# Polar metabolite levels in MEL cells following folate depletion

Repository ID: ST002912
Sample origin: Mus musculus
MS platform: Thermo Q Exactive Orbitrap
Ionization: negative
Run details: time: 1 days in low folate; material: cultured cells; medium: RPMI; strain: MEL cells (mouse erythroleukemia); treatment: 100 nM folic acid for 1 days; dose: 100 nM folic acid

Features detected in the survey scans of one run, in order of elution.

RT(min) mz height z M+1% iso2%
18.13 116.929 4.3e5 - - -
18.13 116.960 1.2e5 - - -
18.13 112.936 7.1e4 - - -
18.16 154.973 2.7e4 - - -
18.21 101.025 3.1e5 - - -
18.21 354.880 7.7e4 - - -
18.21 114.952 6.2e4 - - -
18.21 86.025 3.3e4 - - -
18.23 96.970 3.6e5 - - -
18.23 90.972 3.2e5 - - -
18.23 110.025 2.8e5 - - -
18.23 105.020 2.0e5 - - -
18.23 254.920 1.1e5 - - -
18.23 117.929 5.7e4 - - -
18.31 118.009 2.6e4 - - -
18.34 94.984 2.5e4 - - -
18.39 172.971 3.2e5 - - -
18.39 122.968 2.2e5 - - -
18.41 116.960 1.1e5 - - -
18.44 158.909 5.7e4 - - -
18.46 160.910 6.5e4 - - -
18.49 376.862 6.1e4 - - -
18.51 294.913 3.1e4 - - -
18.54 156.909 1.8e5 - - -
18.54 316.895 3.7e4 - - -
18.56 146.966 4.1e5 - - -
18.56 382.866 2.5e4 - - -
18.59 276.902 3.6e4 - - -
18.59 335.883 2.9e4 - - -
18.59 482.826 2.5e4 - - -
18.61 388.866 3.4e4 - - -
18.61 522.808 3.3e4 - - -
18.61 300.917 2.6e4 - - -
18.64 194.953 8.8e4 - - -
18.64 157.910 3.9e4 - - -
18.64 441.847 3.3e4 - - -
18.64 371.873 2.6e4 - - -
18.64 500.817 2.4e4 - - -
18.64 318.889 2.3e4 - - -
18.66 96.970 3.6e5 - - -
18.66 110.025 3.3e5 - - -
18.66 101.025 3.1e5 - - -
18.66 523.821 4.8e4 - - -
18.66 125.036 4.2e4 - - -
18.66 153.031 2.5e4 - - -
18.69 135.030 2.0e5 - - -
18.69 99.009 1.7e5 - - -
18.69 556.809 4.4e4 - - -
18.69 356.886 3.4e4 - - -
18.69 133.087 3.3e4 - - -
18.69 629.788 3.3e4 - - -
18.69 222.881 3.0e4 - - -
18.69 108.046 2.6e4 - - -
18.71 101.981 1.0e5 - - -
18.71 138.942 6.9e4 - - -
18.71 640.783 3.3e4 - - -
18.74 204.914 1.3e5 - - -
18.74 98.967 1.3e5 - - -
18.74 178.976 7.1e4 - - -
18.74 160.965 6.8e4 - - -
18.74 113.036 4.7e4 - - -
18.74 206.047 2.5e4 - - -
18.76 156.944 2.8e5 - - -
18.76 244.906 1.2e5 - - -
18.76 160.062 3.8e4 - - -
18.76 176.942 2.8e4 - - -
18.78 222.916 2.4e5 - - -
18.78 136.041 1.5e5 - - -
18.78 292.909 6.4e4 - - -
18.81 200.958 5.1e5 - - -
18.81 111.009 3.0e5 - - -
18.81 134.986 2.2e5 - - -
18.81 123.057 6.8e4 - - -
18.81 352.895 5.5e4 - - -
18.83 262.908 1.4e5 - - -
18.83 232.925 1.2e5 - - -
18.83 416.843 7.3e4 - - -
18.86 122.962 3.7e5 - - -
18.86 100.041 1.3e5 - - -
18.86 366.886 1.3e5 - - -
18.86 434.844 1.1e5 - - -
18.86 118.952 6.7e4 - - -
18.86 350.871 6.7e4 - - -
18.88 306.922 2.8e5 - - -
18.88 439.864 2.3e5 - - -
18.88 121.041 1.0e5 - - -
18.88 523.822 7.1e4 - - -
18.90 124.972 5.4e5 - - -
18.90 478.859 2.8e5 - - -
18.90 100.989 2.6e5 - - -
18.90 538.821 2.2e5 - - -
18.90 189.009 2.0e5 - - -
18.90 101.013 1.4e5 - - -
18.90 258.910 1.4e5 - - -
18.90 84.991 1.3e5 - - -
18.93 82.975 4.6e5 - - -
18.93 450.842 1.9e5 - - -
18.93 346.889 1.8e5 - - -
18.93 122.932 1.2e5 - - -
18.93 124.041 1.2e5 - - -
18.93 310.878 1.2e5 - - -
18.95 100.989 3.4e5 - - -
18.95 296.919 2.1e5 - - -
18.95 644.788 1.9e5 - - -
18.95 399.872 1.7e5 - - -
18.95 130.088 1.7e5 - - -
18.95 591.804 1.2e5 - - -
18.97 355.902 3.5e5 - - -
18.97 180.927 3.2e5 - - -
18.97 354.893 2.8e5 - - -
18.97 626.131 2.5e5 - - -
18.97 291.896 2.0e5 - - -
18.97 614.305 1.9e5 - - -
18.97 123.004 1.8e5 - - -
18.97 359.893 1.2e5 - - -
19.00 102.990 5.2e5 - - -
19.00 932.699 5.2e5 - - -
19.00 931.362 4.2e5 - - -
19.00 334.881 3.6e5 - - -
19.00 874.052 3.4e5 - - -
19.00 364.875 3.1e5 - - -
19.00 156.955 2.8e5 - - -
19.00 852.725 2.6e5 - - -
19.00 558.819 2.6e5 - - -
19.00 940.695 2.5e5 - - -
19.00 229.047 1.9e5 - - -
19.00 229.025 1.7e5 - - -
19.00 271.946 1.5e5 - - -
19.02 270.929 3.7e5 - - -
19.02 187.956 3.2e5 - - -
19.02 832.746 2.4e5 - - -
19.02 123.013 2.3e5 - - -
19.02 95.980 2.3e5 - - -
19.02 122.922 1.9e5 - - -
19.02 93.861 1.7e5 - - -
19.02 335.100 1.4e5 - - -
19.04 294.887 5.0e5 - - -
19.04 803.409 4.9e5 - - -
19.04 684.113 4.6e5 - - -
19.04 522.864 4.3e5 - - -
19.04 315.402 3.9e5 - - -
19.04 419.868 3.5e5 - - -
19.04 984.680 3.4e5 - - -
19.04 70.313 3.0e5 - - -
19.04 438.867 3.0e5 - - -
19.04 971.694 2.6e5 - - -
19.04 667.286 2.5e5 - - -
19.04 440.830 2.5e5 - - -
19.04 717.768 2.4e5 - - -
19.04 344.878 2.4e5 - - -
19.04 664.784 2.1e5 - - -
19.04 93.860 1.7e5 - - -
19.04 735.755 1.6e5 - - -
19.04 452.854 1.5e5 - - -
19.07 294.922 4.9e5 - - -
19.07 966.352 4.7e5 - - -
19.07 449.862 4.5e5 - - -
19.07 896.043 4.2e5 - - -
19.07 356.905 4.1e5 - - -
19.07 454.353 4.1e5 - - -
19.07 294.890 3.9e5 - - -
19.07 489.855 3.1e5 - - -
19.07 505.836 2.9e5 - - -
19.07 103.412 2.8e5 - - -
19.07 73.977 2.6e5 - - -
19.07 648.455 2.5e5 - - -
19.07 311.892 2.4e5 - - -
19.07 782.083 2.3e5 - - -
19.07 70.312 2.2e5 - - -
19.07 100.219 1.9e5 - - -
19.07 205.974 1.4e5 - - -
19.09 91.638 5.4e5 - - -
19.09 760.759 5.4e5 - - -
19.09 873.719 5.2e5 - - -
19.09 860.722 5.2e5 - - -
19.09 89.025 4.7e5 - - -
19.09 588.838 4.4e5 - - -
19.09 768.088 4.3e5 - - -
19.09 817.403 4.0e5 - - -
19.09 567.832 3.8e5 - - -
19.09 79.864 3.6e5 - - -
19.09 383.890 3.6e5 - - -
19.09 103.414 3.2e5 - - -
19.09 923.367 3.2e5 - - -
19.09 888.046 3.1e5 - - -
19.09 76.200 3.1e5 - - -
19.09 944.362 3.0e5 3 97 -
19.09 76.199 2.7e5 - - -
19.09 82.086 2.4e5 - - -
19.09 246.898 2.3e5 - - -
19.09 85.751 1.9e5 - - -
19.09 392.856 1.8e5 - - -
19.09 87.973 1.8e5 - - -
19.12 697.110 5.3e5 3 94 -
19.12 99.007 5.2e5 - - -
19.12 134.973 4.5e5 - - -
19.12 79.865 4.2e5 - - -
19.12 378.887 4.2e5 - - -
19.12 349.391 3.9e5 - - -
19.12 726.781 3.6e5 - - -
19.12 73.978 3.1e5 - - -
19.12 914.202 3.1e5 - - -
19.12 208.955 3.0e5 - - -
19.12 601.807 3.0e5 - - -
19.12 82.087 2.8e5 - - -
19.12 296.920 2.6e5 - - -
19.12 286.891 2.6e5 - - -
19.12 124.002 2.4e5 - - -
19.12 384.877 2.3e5 - - -
19.12 271.938 2.3e5 - - -
19.12 397.861 2.2e5 - - -
19.12 202.953 2.2e5 - - -
19.12 244.964 2.1e5 - - -
19.12 655.793 2.0e5 - - -
19.12 189.027 1.9e5 - - -
19.12 87.974 1.9e5 - - -
19.12 121.030 1.9e5 - - -
19.12 122.923 1.8e5 - - -
19.12 99.748 1.3e5 - - -
19.12 83.726 1.2e5 - - -
19.12 99.747 1.2e5 - - -
19.14 866.724 5.0e5 - - -
19.14 754.757 4.8e5 - - -
19.14 706.785 4.8e5 - - -
19.14 620.816 4.4e5 - - -
19.14 527.331 4.1e5 2 77 -
19.14 205.966 4.1e5 - - -
19.14 334.918 3.8e5 - - -
19.14 600.818 3.5e5 - - -
19.14 190.955 3.3e5 - - -
19.14 590.817 3.0e5 - - -
19.14 188.951 2.9e5 - - -
19.14 812.749 2.8e5 - - -
19.14 334.914 2.6e5 - - -
19.14 362.892 2.3e5 - - -
19.14 387.880 2.2e5 - - -
19.14 188.855 2.1e5 - - -
19.14 85.752 2.0e5 - - -
19.14 184.964 1.9e5 - - -
19.14 555.828 1.8e5 - - -
19.14 146.980 1.8e5 - - -
19.14 73.727 1.3e5 - - -
19.14 400.603 1.3e5 - - -
19.14 91.745 1.3e5 - - -
19.16 122.963 5.4e5 - - -
19.16 838.732 5.3e5 - - -
19.16 269.928 4.9e5 - - -
19.16 779.765 4.0e5 - - -
19.16 256.927 4.0e5 - - -
19.16 163.964 3.5e5 - - -
19.16 979.683 3.1e5 - - -
19.16 966.686 3.0e5 - - -
19.16 957.187 2.8e5 - - -
19.16 626.131 2.6e5 - - -
19.16 211.953 2.4e5 - - -
19.16 253.927 2.3e5 - - -
19.16 692.787 2.2e5 - - -
19.16 826.235 2.1e5 - - -
19.16 100.953 1.4e5 - - -
19.19 878.716 4.8e5 - - -
19.19 303.910 3.5e5 - - -
19.19 183.984 3.5e5 - - -
19.19 420.866 3.0e5 - - -
19.19 369.387 2.5e5 - - -
19.19 189.010 2.2e5 - - -
19.19 352.864 2.1e5 - - -
19.19 122.931 1.7e5 - - -
19.19 186.973 1.7e5 - - -
19.19 314.919 1.6e5 - - -
19.19 83.789 1.1e5 - - -
19.21 207.954 5.1e5 - - -
19.21 164.965 3.8e5 - - -
19.21 386.882 2.8e5 - - -
19.21 366.885 2.7e5 - - -
19.21 189.026 2.4e5 - - -
19.21 919.704 1.6e5 - - -
19.21 917.704 1.5e5 - - -
19.21 359.893 1.5e5 - - -
19.21 335.101 1.1e5 - - -
19.23 759.767 3.6e5 - - -
19.23 813.740 3.3e5 - - -
19.23 168.962 3.1e5 - - -
19.23 313.919 3.0e5 - - -
19.23 293.920 2.0e5 - - -
19.26 167.961 5.1e5 - - -
19.26 100.982 3.8e5 - - -
19.26 558.819 3.4e5 - - -
19.26 122.974 2.6e5 - - -
19.26 228.958 2.0e5 - - -
19.26 142.983 1.9e5 - - -
19.26 166.950 1.6e5 - - -
19.26 205.974 1.5e5 - - -
19.26 296.920 1.2e5 - - -
19.26 122.960 1.2e5 - - -
19.28 673.800 3.5e5 - - -
19.28 333.899 3.3e5 - - -
19.28 123.005 1.8e5 - - -
19.28 611.803 1.7e5 - - -
19.28 101.019 1.7e5 - - -
19.28 188.852 1.4e5 - - -
19.28 401.136 1.2e5 - - -
19.31 95.980 1.9e5 - - -
19.31 96.978 1.6e5 - - -
19.31 399.885 1.6e5 - - -
19.33 122.932 1.3e5 - - -
19.35 122.963 5.0e5 - - -
19.35 188.871 1.3e5 - - -
19.35 116.963 1.1e5 - - -
19.35 373.887 9.8e4 - - -
19.38 372.895 3.5e5 - - -
19.38 332.902 1.7e5 - - -
19.38 394.852 8.4e4 - - -
19.40 122.964 3.6e5 - - -
19.40 145.979 2.8e5 - - -
19.40 222.916 2.4e5 - - -
19.40 262.908 1.7e5 - - -
19.40 311.892 1.6e5 - - -
19.42 180.959 9.2e4 - - -
19.42 352.895 8.3e4 - - -
19.42 346.915 5.4e4 - - -
19.47 266.930 4.1e5 - - -
19.47 673.771 2.9e5 - - -
19.47 587.800 2.7e5 - - -
19.47 640.783 2.6e5 - - -
19.47 799.732 1.4e5 - - -
19.47 938.681 1.2e5 - - -
19.47 830.055 1.1e5 - - -
19.50 94.993 4.9e5 - - -
19.50 620.787 3.3e5 - - -
19.50 726.752 2.5e5 - - -
19.50 693.767 2.4e5 - - -
19.50 746.749 2.1e5 - - -
19.50 779.736 1.7e5 - - -
19.50 832.717 1.5e5 - - -
19.50 668.766 1.4e5 - - -
19.50 356.376 1.3e5 - - -
19.50 246.930 1.2e5 - - -
19.50 409.358 1.2e5 - - -
19.50 461.838 1.2e5 - - -
19.50 905.697 1.0e5 - - -
19.50 865.378 1.0e5 - - -
19.50 292.909 6.6e4 - - -
19.50 564.799 3.3e4 - - -
19.52 562.801 5.1e5 - - -
19.52 840.707 4.1e5 - - -
19.52 342.884 2.6e5 - - -
19.52 734.739 2.6e5 - - -
19.52 134.986 2.1e5 - - -
19.52 567.804 2.1e5 - - -
19.52 946.672 1.9e5 - - -
19.52 116.929 1.8e5 - - -
19.52 376.372 7.5e4 - - -
19.52 138.997 3.9e4 - - -
19.54 500.826 1.8e5 - - -
19.54 648.770 1.6e5 - - -
19.54 701.755 1.2e5 - - -
19.54 595.787 1.1e5 - - -
19.54 140.966 1.0e5 - - -
19.54 469.825 9.9e4 - - -
19.54 962.643 8.5e4 - - -
19.54 166.055 7.6e4 - - -
19.54 630.775 6.6e4 - - -
19.54 684.742 5.7e4 - - -
19.54 514.820 4.9e4 - - -
19.57 363.861 3.8e5 1 20 -
19.57 383.857 2.8e5 - - -
19.57 100.989 1.7e5 - - -
19.57 856.680 1.5e5 - - -
19.57 636.761 1.3e5 - - -
19.57 689.746 1.0e5 - - -
19.57 326.910 9.7e4 - - -
19.57 392.882 9.0e4 - - -
19.57 432.874 7.0e4 - - -
19.57 328.889 5.7e4 - - -
19.59 538.781 4.3e5 - - -
19.59 284.899 3.1e5 - - -
19.59 644.748 2.8e5 - - -
19.59 156.943 2.5e5 - - -
19.59 578.775 2.3e5 - - -
19.59 99.009 1.8e5 - - -
19.59 371.848 1.7e5 - - -
19.59 286.917 1.7e5 - - -
19.59 750.716 1.7e5 - - -
19.59 220.945 1.6e5 - - -
19.59 516.800 1.2e5 - - -
19.59 134.048 9.0e4 - - -
19.59 348.876 7.4e4 - - -
19.59 388.869 7.0e4 - - -
19.59 194.953 6.8e4 - - -
19.59 160.965 5.9e4 - - -
19.59 540.780 5.5e4 - - -
19.59 364.363 4.7e4 - - -
19.59 372.879 4.2e4 - - -
19.59 265.148 3.5e4 - - -
19.62 472.810 5.2e5 - - -
19.62 424.830 2.9e5 1 17 -
19.62 288.896 2.7e5 - - -
19.62 222.924 2.0e5 - - -
19.62 660.722 2.0e5 - - -
19.62 187.935 1.5e5 - - -
